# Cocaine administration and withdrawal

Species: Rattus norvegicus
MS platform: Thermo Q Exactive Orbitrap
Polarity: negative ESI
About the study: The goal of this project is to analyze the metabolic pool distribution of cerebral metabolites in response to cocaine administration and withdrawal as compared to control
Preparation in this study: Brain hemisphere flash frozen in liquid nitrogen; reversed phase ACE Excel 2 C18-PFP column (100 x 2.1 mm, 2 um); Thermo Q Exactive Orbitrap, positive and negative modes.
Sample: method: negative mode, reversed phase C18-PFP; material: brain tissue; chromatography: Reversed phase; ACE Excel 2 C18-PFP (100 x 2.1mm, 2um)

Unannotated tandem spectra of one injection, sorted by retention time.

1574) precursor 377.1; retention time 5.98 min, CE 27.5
303.2, int 91
285.2, int 28
259.3, int 100

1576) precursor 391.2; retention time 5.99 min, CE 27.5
317.2, int 41
299.2, int 100
273.2, int 2

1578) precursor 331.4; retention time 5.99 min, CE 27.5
331.3, int 4
314.3, int 20
313.3, int 100

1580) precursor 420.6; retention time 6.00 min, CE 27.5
403.3, int 21
402.5, int 15
401.3, int 18
390.5, int 12
389.3, int 15
388.3, int 15
387.2, int 34
379.4, int 13
377.1, int 18
347.3, int 18
346.3, int 19
345.2, int 100
344.3, int 32
343.2, int 25
329.2, int 16
327.2, int 48
326.4, int 17
285.5, int 14

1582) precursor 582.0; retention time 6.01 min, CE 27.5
461.2, int 5
435.3, int 100

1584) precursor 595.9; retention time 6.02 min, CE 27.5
579.4, int 8
577.7, int 6
576.6, int 4
562.8, int 9
551.5, int 6
548.6, int 5
546.6, int 6
539.5, int 6
537.5, int 19
520.4, int 8
506.3, int 24
505.4, int 100
493.6, int 16
464.4, int 24
463.3, int 91
462.6, int 4
435.3, int 10
311.2, int 5

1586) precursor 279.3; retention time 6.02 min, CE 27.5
279.1, int 4
262.1, int 9
261.2, int 100
260.3, int 5
259.3, int 4
243.3, int 5

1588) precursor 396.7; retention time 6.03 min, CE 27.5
378.6, int 16
377.4, int 8
369.3, int 100
368.5, int 21
367.3, int 29
366.3, int 31
365.2, int 8
357.4, int 14
355.3, int 10
353.2, int 34
352.4, int 22
351.3, int 29
341.0, int 14
339.5, int 14
338.6, int 11
321.4, int 14
279.3, int 11
247.0, int 9

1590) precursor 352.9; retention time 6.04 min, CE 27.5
347.2, int 21
338.2, int 18
337.2, int 73
336.3, int 100
334.4, int 11
325.5, int 22
324.5, int 9
323.6, int 18
322.4, int 7
320.4, int 12
309.3, int 17
295.2, int 13
282.4, int 4
279.2, int 7
269.0, int 4
251.2, int 5
239.5, int 8
223.4, int 5

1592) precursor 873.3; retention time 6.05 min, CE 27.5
810.7, int 3
809.7, int 4
796.6, int 3
795.9, int 3
751.6, int 7
750.6, int 10
741.6, int 82
725.6, int 35
724.6, int 100

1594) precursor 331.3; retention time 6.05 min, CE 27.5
331.2, int 4
314.3, int 22
313.3, int 100

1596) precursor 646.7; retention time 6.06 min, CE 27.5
629.6, int 19
628.6, int 56
627.6, int 99
617.7, int 47
616.7, int 100
615.8, int 41
614.6, int 36
598.8, int 19
406.4, int 21
392.5, int 31
391.4, int 32
390.4, int 100
367.4, int 18
366.4, int 25
365.5, int 66
364.4, int 38
347.5, int 12
263.3, int 22
